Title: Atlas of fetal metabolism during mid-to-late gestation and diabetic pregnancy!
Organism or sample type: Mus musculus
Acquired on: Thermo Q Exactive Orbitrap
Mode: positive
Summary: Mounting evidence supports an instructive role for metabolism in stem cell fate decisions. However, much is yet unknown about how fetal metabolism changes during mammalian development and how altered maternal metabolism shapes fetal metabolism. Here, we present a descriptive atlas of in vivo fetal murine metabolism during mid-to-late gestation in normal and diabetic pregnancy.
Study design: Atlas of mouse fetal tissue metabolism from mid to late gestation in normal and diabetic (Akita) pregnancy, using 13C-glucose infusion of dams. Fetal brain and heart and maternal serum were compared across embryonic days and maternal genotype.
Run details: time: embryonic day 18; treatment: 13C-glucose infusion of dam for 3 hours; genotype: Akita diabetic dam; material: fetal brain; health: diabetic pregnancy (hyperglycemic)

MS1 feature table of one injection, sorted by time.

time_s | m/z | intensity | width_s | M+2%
1135 | 638.6987 | 5.9e4 | 55 | -
1135 | 198.9224 | 5.4e4 | 66 | -
1135 | 316.7845 | 5.4e4 | 24 | -
1135 | 232.0398 | 4.5e4 | 69 | -
1135 | 176.8995 | 4.1e4 | 20 | -
1135 | 440.7850 | 3.9e4 | 27 | -
1135 | 354.7787 | 3.5e4 | 31 | -
1135 | 240.8731 | 3.4e4 | 24 | -
1135 | 94.9396 | 3.4e4 | 20 | -
1135 | 478.7408 | 3.1e4 | 31 | -
1135 | 640.6975 | 3.1e4 | 35 | 42
1135 | 414.7430 | 3.0e4 | 31 | -
1135 | 722.6801 | 2.6e4 | 35 | -
1135 | 540.7412 | 2.5e4 | 28 | -
1135 | 137.9800 | 2.3e4 | 93 | -
1135 | 738.6539 | 2.3e4 | 31 | -
1135 | 421.1722 | 2.2e4 | 79 | -
1135 | 94.9268 | 2.0e4 | 31 | -
1135 | 822.6367 | 2.0e4 | 35 | -
1135 | 157.9793 | 1.9e4 | 69 | -
1135 | 860.5926 | 1.8e4 | 31 | 79
1135 | 370.7529 | 1.8e4 | 28 | -
1135 | 198.8981 | 1.8e4 | 24 | -
1135 | 678.6527 | 1.7e4 | 31 | -
1135 | 216.9088 | 1.7e4 | 72 | -
1135 | 742.6572 | 1.6e4 | 28 | -
1135 | 280.8269 | 1.6e4 | 21 | -
1135 | 724.6792 | 1.5e4 | 31 | -
1135 | 824.6360 | 1.4e4 | 28 | -
1135 | 960.5493 | 1.4e4 | 25 | -
1135 | 740.6532 | 1.3e4 | 31 | -
1135 | 691.6801 | 1.2e4 | 28 | -
1135 | 416.7410 | 1.2e4 | 28 | -
1135 | 578.6966 | 1.2e4 | 28 | -
1135 | 89.0691 | 1.1e4 | 34 | -
1135 | 602.7155 | 1.1e4 | 35 | -
1135 | 245.9784 | 1.1e4 | 45 | -
1135 | 603.7145 | 1.1e4 | 20 | -
1135 | 81.9883 | 1.1e4 | 14 | -
1135 | 652.6925 | 1.1e4 | 35 | -
1135 | 650.6882 | 1.1e4 | 38 | -
1135 | 682.6621 | 1.0e4 | 45 | -
1135 | 811.6122 | 9.8e3 | 21 | -
1135 | 840.6088 | 9.7e3 | 38 | -
1135 | 342.8268 | 9.5e3 | 17 | -
1135 | 350.0060 | 9.1e3 | 35 | -
1135 | 878.5635 | 9.0e3 | 14 | -
1135 | 898.5480 | 8.9e3 | 24 | -
1135 | 800.5889 | 8.6e3 | 45 | -
1135 | 380.7829 | 8.5e3 | 21 | -
1135 | 351.0983 | 8.4e3 | 21 | -
1135 | 826.6367 | 8.4e3 | 27 | -
1135 | 778.6080 | 8.2e3 | 21 | -
1135 | 753.6475 | 8.1e3 | 25 | -
1135 | 803.6258 | 8.1e3 | 25 | -
1135 | 200.9205 | 8.0e3 | 31 | -
1135 | 842.6112 | 7.0e3 | 24 | -
1135 | 302.8089 | 6.9e3 | 21 | -
1135 | 699.6669 | 6.8e3 | 31 | -
1135 | 280.8436 | 6.7e3 | 56 | -
1138 | 176.9385 | 3.8e4 | 25 | -
1138 | 94.9198 | 3.1e4 | 31 | -
1138 | 160.9561 | 2.8e4 | 38 | -
1138 | 94.9550 | 2.7e4 | 31 | -
1138 | 153.9575 | 2.2e4 | 87 | -
1138 | 838.6102 | 1.2e4 | 48 | -
1138 | 776.6096 | 1.2e4 | 48 | -
1138 | 741.6578 | 1.2e4 | 28 | -
1138 | 700.6660 | 1.1e4 | 21 | -
1138 | 792.6357 | 1.1e4 | 28 | -
1138 | 143.9265 | 1.1e4 | 17 | -
1138 | 698.6354 | 1.0e4 | 31 | -
1138 | 649.6891 | 9.7e3 | 24 | -
1138 | 178.8469 | 9.4e3 | 17 | -
1138 | 684.6924 | 9.4e3 | 35 | -
1138 | 653.6929 | 9.3e3 | 35 | -
1138 | 876.5656 | 9.3e3 | 35 | -
1138 | 436.7239 | 9.2e3 | 45 | -
1138 | 250.1568 | 9.1e3 | 45 | -
1138 | 626.7241 | 8.8e3 | 42 | -
1138 | 619.6884 | 8.1e3 | 38 | -
1138 | 568.7106 | 7.8e3 | 45 | -
1138 | 834.6261 | 7.6e3 | 21 | -
1142 | 250.0071 | 1.1e4 | 35 | -
1142 | 798.5915 | 1.1e4 | 52 | -
1142 | 112.9313 | 9.4e3 | 83 | -
1142 | 710.6585 | 8.0e3 | 35 | -
1142 | 764.6357 | 6.7e3 | 21 | -
1142 | 618.6896 | 6.3e3 | 38 | -
1145 | 212.1306 | 3.0e4 | 31 | -
1145 | 250.0939 | 9.7e3 | 49 | -
1145 | 118.0501 | 5.1e3 | 220 | -
1149 | 212.0747 | 8.7e3 | 42 | -
1156 | 212.1794 | 2.9e4 | 38 | -
1156 | 118.1000 | 5.8e3 | 42 | -
1156 | 147.1683 | 4.4e3 | 77 | -
1159 | 212.1272 | 3.6e4 | 73 | -
1159 | 212.0636 | 2.2e4 | 21 | -
1159 | 212.0572 | 1.5e4 | 21 | -
1159 | 212.0680 | 7.6e3 | 35 | -
1163 | 418.7548 | 9.6e3 | 49 | -
1163 | 156.9805 | 4.2e3 | 28 | -
1166 | 778.6084 | 5.6e3 | 14 | -
1166 | 84.0448 | 5.5e3 | 216 | -
1170 | 212.1150 | 9.7e3 | 59 | -
1170 | 212.1209 | 6.8e3 | 17 | -
1170 | 142.1224 | 4.5e3 | 34 | -
1173 | 336.8096 | 1.7e4 | 63 | -
1173 | 372.7775 | 9.1e3 | 31 | -
1173 | 454.7239 | 7.0e3 | 24 | -
1173 | 250.0063 | 5.9e3 | 17 | -
1173 | 228.8849 | 5.5e3 | 28 | -
1173 | 171.0888 | 5.2e3 | 28 | -
1173 | 134.0809 | 4.9e3 | 192 | -
1176 | 254.8644 | 2.3e4 | 69 | -
1176 | 234.8650 | 1.2e4 | 35 | -
1176 | 332.8410 | 1.2e4 | 38 | -
1176 | 402.7813 | 6.7e3 | 38 | -
1176 | 387.9619 | 5.8e3 | 49 | -
1176 | 146.1173 | 4.9e3 | 102 | -
1176 | 256.8622 | 4.6e3 | 28 | -
1176 | 277.1984 | 4.5e3 | 28 | -
1176 | 253.1467 | 4.2e3 | 39 | -
1180 | 250.8428 | 2.3e4 | 42 | -
1180 | 320.8358 | 1.3e4 | 45 | -
1180 | 332.7878 | 1.2e4 | 34 | -
1180 | 212.8515 | 1.0e4 | 42 | -
1180 | 290.8312 | 9.7e3 | 42 | -
1180 | 438.7498 | 7.3e3 | 31 | -
1180 | 171.1720 | 6.0e3 | 31 | -
1180 | 496.7330 | 5.3e3 | 17 | -
1180 | 376.8015 | 4.8e3 | 14 | -
1180 | 189.1482 | 4.6e3 | 105 | -
1180 | 252.8406 | 4.4e3 | 31 | -
1180 | 174.1486 | 4.4e3 | 119 | -
1180 | 118.0820 | 4.1e3 | 206 | -
1180 | 139.9778 | 3.9e3 | 35 | -
1184 | 238.8906 | 1.8e4 | 83 | -
1184 | 410.8184 | 1.2e4 | 31 | -
1184 | 174.8956 | 1.1e4 | 49 | -
1184 | 250.8962 | 1.1e4 | 38 | -
1184 | 316.8674 | 7.0e3 | 28 | -
1184 | 520.6933 | 6.7e3 | 31 | -
1184 | 212.9114 | 6.7e3 | 24 | -
1184 | 414.7879 | 6.4e3 | 24 | -
1184 | 282.8802 | 5.8e3 | 31 | -
1184 | 235.9025 | 5.2e3 | 24 | -
1187 | 194.8766 | 2.6e4 | 83 | -
1187 | 152.9199 | 2.0e4 | 83 | -
1187 | 211.9568 | 1.4e4 | 45 | -
1187 | 316.8144 | 1.3e4 | 35 | -
1187 | 274.8576 | 1.2e4 | 35 | -
1187 | 372.8624 | 9.5e3 | 28 | -
1187 | 356.8030 | 9.2e3 | 38 | -
1187 | 328.8733 | 7.7e3 | 24 | -
1187 | 212.9405 | 7.5e3 | 49 | -
1187 | 294.8852 | 6.8e3 | 31 | -
1187 | 422.7749 | 6.8e3 | 24 | -
1187 | 492.7656 | 5.3e3 | 18 | -
1190 | 234.8694 | 2.5e4 | 28 | -
1190 | 218.8910 | 1.9e4 | 28 | -
1190 | 394.8451 | 1.5e4 | 25 | -
1190 | 224.1279 | 6.8e3 | 223 | -
1190 | 244.9247 | 6.6e3 | 28 | -
1190 | 306.8577 | 6.5e3 | 18 | -
1190 | 371.9884 | 6.2e3 | 25 | -
1190 | 220.8893 | 5.9e3 | 17 | -
1190 | 187.1074 | 4.4e3 | 24 | -
1190 | 116.1071 | 4.2e3 | 56 | -
1190 | 101.0600 | 3.8e3 | 18 | -
1194 | 212.0145 | 4.4e4 | 28 | -
1194 | 258.8838 | 1.3e4 | 25 | -
1194 | 234.9222 | 1.1e4 | 35 | -
1194 | 212.1113 | 1.1e4 | 98 | -
1194 | 235.9564 | 1.1e4 | 56 | -
1194 | 222.9168 | 9.5e3 | 32 | -
1194 | 196.8780 | 8.9e3 | 31 | -
1194 | 228.0063 | 7.0e3 | 35 | -
1194 | 350.8471 | 6.9e3 | 21 | -
1194 | 406.8505 | 5.7e3 | 14 | -
1194 | 450.8396 | 5.5e3 | 14 | -
1194 | 182.9487 | 4.3e3 | 14 | -
1198 | 142.0263 | 3.5e4 | 56 | -
1198 | 178.9027 | 2.4e4 | 39 | -
1198 | 202.9176 | 2.2e4 | 32 | -
1198 | 272.0322 | 1.8e4 | 39 | -
1198 | 136.9460 | 1.5e4 | 35 | -
1198 | 312.8992 | 1.3e4 | 42 | -
1198 | 300.8407 | 1.2e4 | 25 | -
1198 | 219.9290 | 1.1e4 | 49 | -
1198 | 290.9172 | 1.0e4 | 39 | -
1198 | 158.9218 | 9.9e3 | 42 | -
1198 | 180.9038 | 9.5e3 | 35 | -
1198 | 454.8119 | 8.9e3 | 32 | -
1198 | 278.9116 | 6.3e3 | 32 | -
1198 | 322.9016 | 6.0e3 | 21 | -
1198 | 313.9330 | 5.6e3 | 32 | -
1198 | 394.8735 | 5.2e3 | 35 | -
1198 | 356.0144 | 5.2e3 | 14 | -
1198 | 300.8938 | 5.1e3 | 18 | -
1198 | 290.9092 | 4.6e3 | 18 | -
1198 | 412.8469 | 4.0e3 | 18 | -
1201 | 184.9197 | 5.6e4 | 39 | -
1201 | 289.9333 | 2.0e4 | 42 | -
1201 | 250.8910 | 1.5e4 | 32 | -
1201 | 284.8666 | 1.0e4 | 39 | -
1201 | 242.9099 | 8.7e3 | 39 | -
1201 | 218.0419 | 6.3e3 | 32 | -
1201 | 228.9096 | 6.1e3 | 18 | -
1201 | 312.0246 | 5.0e3 | 18 | -
1201 | 204.9151 | 4.3e3 | 18 | -
1205 | 209.0685 | 8.4e4 | 80 | 7
1205 | 218.8953 | 2.7e4 | 49 | -
1205 | 390.8762 | 1.3e4 | 50 | -
1205 | 434.8667 | 1.2e4 | 50 | -
1205 | 356.8888 | 1.2e4 | 56 | -
1205 | 378.8728 | 1.1e4 | 137 | -
1205 | 312.8909 | 7.9e3 | 35 | -
1205 | 391.9102 | 5.2e3 | 28 | -
1205 | 308.8814 | 4.9e3 | 25 | -
1205 | 468.8537 | 4.5e3 | 32 | -
1205 | 99.0556 | 4.5e3 | 112 | -
1208 | 367.9104 | 1.1e4 | 50 | -
1208 | 161.0498 | 5.0e3 | 154 | -
1212 | 438.8382 | 1.2e4 | 115 | -
1212 | 112.0507 | 3.8e3 | 32 | -
1212 | 216.1592 | 3.8e3 | 28 | -
1215 | 212.0115 | 4.5e4 | 32 | -
1215 | 274.9354 | 5.7e3 | 102 | -
1215 | 421.3207 | 4.9e3 | 188 | -
1219 | 81.0175 | 1.0e4 | 603 | -
1219 | 296.9171 | 6.7e3 | 108 | -
1219 | 186.0451 | 5.0e3 | 122 | -
1219 | 292.9073 | 4.7e3 | 81 | -
1222 | 142.0053 | 2.1e4 | 171 | -
1222 | 262.9372 | 7.0e3 | 160 | -
1222 | 212.1204 | 6.5e3 | 39 | -
1226 | 128.9534 | 9.8e4 | 181 | -
1226 | 168.9457 | 4.6e4 | 174 | -
1226 | 142.9479 | 2.1e4 | 177 | -
1226 | 406.8864 | 8.8e3 | 157 | -
1226 | 240.9181 | 4.1e3 | 21 | -
1229 | 219.9824 | 3.3e4 | 171 | -
1229 | 145.0186 | 2.5e4 | 402 | -
1229 | 212.1355 | 1.2e4 | 42 | -
1229 | 316.9903 | 5.5e3 | 147 | -
1233 | 340.9147 | 2.0e4 | 164 | -
1233 | 162.0703 | 1.6e4 | 213 | -
1233 | 422.8629 | 1.1e4 | 171 | -
1233 | 228.9502 | 8.7e3 | 168 | -
1233 | 524.8557 | 4.7e3 | 126 | -
1233 | 200.9504 | 3.8e3 | 49 | -
1233 | 112.0759 | 3.7e3 | 56 | -
1233 | 203.0524 | 3.6e3 | 70 | -
1236 | 212.1785 | 4.6e4 | 25 | -
1236 | 140.9712 | 2.4e4 | 164 | -
1236 | 186.1120 | 6.4e3 | 223 | -
1236 | 118.0725 | 5.2e3 | 95 | -
1236 | 250.9327 | 4.9e3 | 95 | -
1236 | 150.0264 | 4.7e3 | 73 | -
1240 | 212.0147 | 4.5e4 | 35 | -
1240 | 124.0411 | 6.2e3 | 67 | -
1240 | 225.1226 | 4.3e3 | 91 | -
1243 | 129.0909 | 4.9e3 | 209 | -
1243 | 445.1637 | 4.8e3 | 87 | -
1247 | 212.1759 | 5.7e4 | 45 | -
1247 | 164.9297 | 1.4e4 | 171 | -
1247 | 118.1203 | 7.5e3 | 227 | -
1247 | 306.9275 | 6.2e3 | 160 | -
1247 | 220.9247 | 6.0e3 | 154 | -
1247 | 171.0880 | 4.9e3 | 35 | -
1247 | 216.1227 | 3.8e3 | 74 | -
1250 | 218.9481 | 1.9e4 | 164 | -
1250 | 156.0024 | 1.2e4 | 161 | -
1250 | 206.9433 | 8.1e3 | 157 | -
1250 | 184.9610 | 6.8e3 | 161 | -
1250 | 471.8824 | 4.9e3 | 136 | -
1250 | 462.8816 | 4.8e3 | 143 | -
1250 | 187.1074 | 4.1e3 | 46 | -
1250 | 223.9539 | 4.0e3 | 112 | -
1250 | 213.0644 | 3.6e3 | 25 | -
1250 | 216.1591 | 3.3e3 | 24 | -
1254 | 120.0236 | 1.7e4 | 226 | -
1254 | 458.8846 | 6.0e3 | 154 | -
1254 | 118.1004 | 5.6e3 | 66 | -
1261 | 212.1083 | 1.4e4 | 150 | -
1261 | 384.9043 | 7.7e3 | 157 | -
1261 | 212.1214 | 6.0e3 | 32 | -
1261 | 288.1950 | 5.0e3 | 168 | -
1261 | 104.0990 | 4.3e3 | 56 | -
1261 | 187.9446 | 4.3e3 | 74 | -
1261 | 353.9336 | 4.0e3 | 24 | -
1264 | 216.0475 | 1.4e4 | 181 | -
1264 | 102.0132 | 9.3e3 | 226 | -
1264 | 184.1331 | 4.8e3 | 105 | -
1268 | 254.0629 | 3.9e3 | 31 | -
1268 | 205.1180 | 3.8e3 | 24 | -
1268 | 175.1074 | 3.7e3 | 24 | -
1271 | 212.1304 | 3.4e4 | 56 | -
1271 | 275.9560 | 5.5e3 | 150 | -
1271 | 203.0061 | 5.3e3 | 150 | -
1274 | 418.8920 | 2.7e4 | 174 | -
1274 | 167.0464 | 7.2e3 | 209 | -
1274 | 240.0475 | 7.0e3 | 164 | -
1274 | 258.1558 | 5.2e3 | 123 | -
1274 | 180.9638 | 5.1e3 | 150 | -
1274 | 348.9775 | 4.8e3 | 49 | -
1274 | 188.0916 | 4.6e3 | 199 | -
1274 | 468.2423 | 4.4e3 | 129 | -
1274 | 165.0702 | 4.0e3 | 42 | -
1274 | 159.1014 | 3.7e3 | 28 | -
1274 | 140.9588 | 3.7e3 | 73 | -
1278 | 374.9023 | 3.0e4 | 181 | -
1278 | 296.9252 | 2.6e4 | 167 | -
1278 | 180.0441 | 2.4e4 | 219 | -
1278 | 378.8995 | 2.3e4 | 180 | -
1278 | 215.9731 | 1.1e4 | 157 | -
1278 | 294.0244 | 9.5e3 | 167 | -
1278 | 257.9668 | 8.1e3 | 167 | -
1278 | 538.8383 | 7.8e3 | 160 | -
1278 | 144.0427 | 6.7e3 | 206 | -
1278 | 440.8739 | 4.1e3 | 147 | -
1278 | 259.9623 | 4.0e3 | 17 | -
1278 | 176.1278 | 3.7e3 | 49 | -
1278 | 284.2940 | 3.4e3 | 31 | -
1282 | 212.0640 | 2.5e4 | 39 | -
1282 | 155.9899 | 7.4e3 | 168 | -
1282 | 164.0914 | 6.8e3 | 220 | -
1282 | 342.1689 | 5.5e3 | 202 | -
1282 | 299.9557 | 4.6e3 | 80 | -
1282 | 198.9615 | 4.5e3 | 119 | -
1282 | 334.9602 | 4.4e3 | 70 | -
1282 | 169.0856 | 3.9e3 | 98 | -
1285 | 174.0006 | 2.9e4 | 167 | -
1285 | 217.9493 | 6.5e3 | 154 | -
1285 | 143.0700 | 5.3e3 | 167 | -
1285 | 260.9425 | 4.6e3 | 119 | -
1285 | 355.9455 | 3.5e3 | 38 | -
1285 | 277.9691 | 3.4e3 | 49 | -
1289 | 212.0605 | 4.8e4 | 31 | -
1289 | 274.9432 | 2.0e4 | 167 | -
1289 | 278.9272 | 5.7e3 | 143 | -
1289 | 124.0038 | 3.7e3 | 21 | -
1292 | 346.9809 | 4.1e4 | 174 | -
1292 | 274.9587 | 8.2e3 | 160 | -
1292 | 251.9927 | 5.3e3 | 139 | -
1296 | 212.0554 | 2.1e4 | 56 | -
1296 | 212.0746 | 1.0e4 | 112 | -
1296 | 311.9440 | 9.8e3 | 170 | -
1296 | 280.9831 | 5.9e3 | 147 | -
1296 | 223.9795 | 5.3e3 | 154 | -
1296 | 432.8859 | 4.8e3 | 108 | -
1296 | 96.0239 | 4.7e3 | 73 | -
1296 | 101.0600 | 4.3e3 | 104 | -
1296 | 174.0758 | 3.8e3 | 63 | -
1296 | 112.0507 | 3.7e3 | 42 | -
1296 | 127.0753 | 3.6e3 | 38 | -
1299 | 119.0396 | 1.4e5 | 220 | -
1299 | 197.0166 | 8.9e4 | 178 | -
1299 | 195.9825 | 3.5e4 | 167 | -
1299 | 199.9957 | 1.4e4 | 157 | -
1299 | 163.0326 | 1.1e4 | 164 | -
1299 | 362.8968 | 1.0e4 | 164 | -
1299 | 256.9828 | 7.9e3 | 164 | -
1299 | 450.0092 | 7.1e3 | 157 | -
1299 | 199.0140 | 4.7e3 | 150 | -
1299 | 154.0860 | 4.6e3 | 32 | -
1299 | 541.0419 | 4.2e3 | 31 | -
1299 | 279.0924 | 4.2e3 | 73 | -
1299 | 262.1234 | 4.1e3 | 45 | -
1299 | 204.1592 | 3.9e3 | 49 | -
1299 | 217.0815 | 3.8e3 | 69 | -
1299 | 338.8936 | 3.8e3 | 21 | -
1302 | 233.9671 | 2.1e4 | 174 | -
1302 | 300.9222 | 1.4e4 | 164 | -
1302 | 178.9684 | 1.2e4 | 161 | -
1302 | 196.9665 | 1.2e4 | 167 | -
1302 | 415.9145 | 4.6e3 | 73 | -
1302 | 189.1229 | 4.2e3 | 46 | -
1302 | 104.0426 | 4.0e3 | 63 | -
1302 | 116.1071 | 3.8e3 | 70 | -
1302 | 260.9115 | 3.7e3 | 38 | -
1302 | 76.0398 | 3.5e3 | 39 | -
1306 | 96.9576 | 1.4e4 | 167 | -
1306 | 180.0025 | 7.7e3 | 154 | -
1306 | 282.9244 | 6.6e3 | 147 | -
1306 | 275.9773 | 6.4e3 | 157 | -
1306 | 171.1719 | 5.9e3 | 70 | -
1306 | 226.1071 | 4.6e3 | 42 | -
1306 | 340.0278 | 4.5e3 | 28 | -
1306 | 177.0856 | 3.7e3 | 32 | -
1306 | 516.8565 | 3.3e3 | 46 | -
1310 | 351.9363 | 4.8e4 | 177 | -
1310 | 250.9936 | 4.6e4 | 167 | -
1310 | 198.0006 | 3.6e4 | 175 | -
1310 | 297.9593 | 3.3e4 | 177 | -
1310 | 251.9775 | 2.7e4 | 171 | -
1310 | 247.9822 | 8.9e3 | 160 | -
1310 | 188.0240 | 7.0e3 | 188 | -
1310 | 403.9366 | 6.2e3 | 147 | -
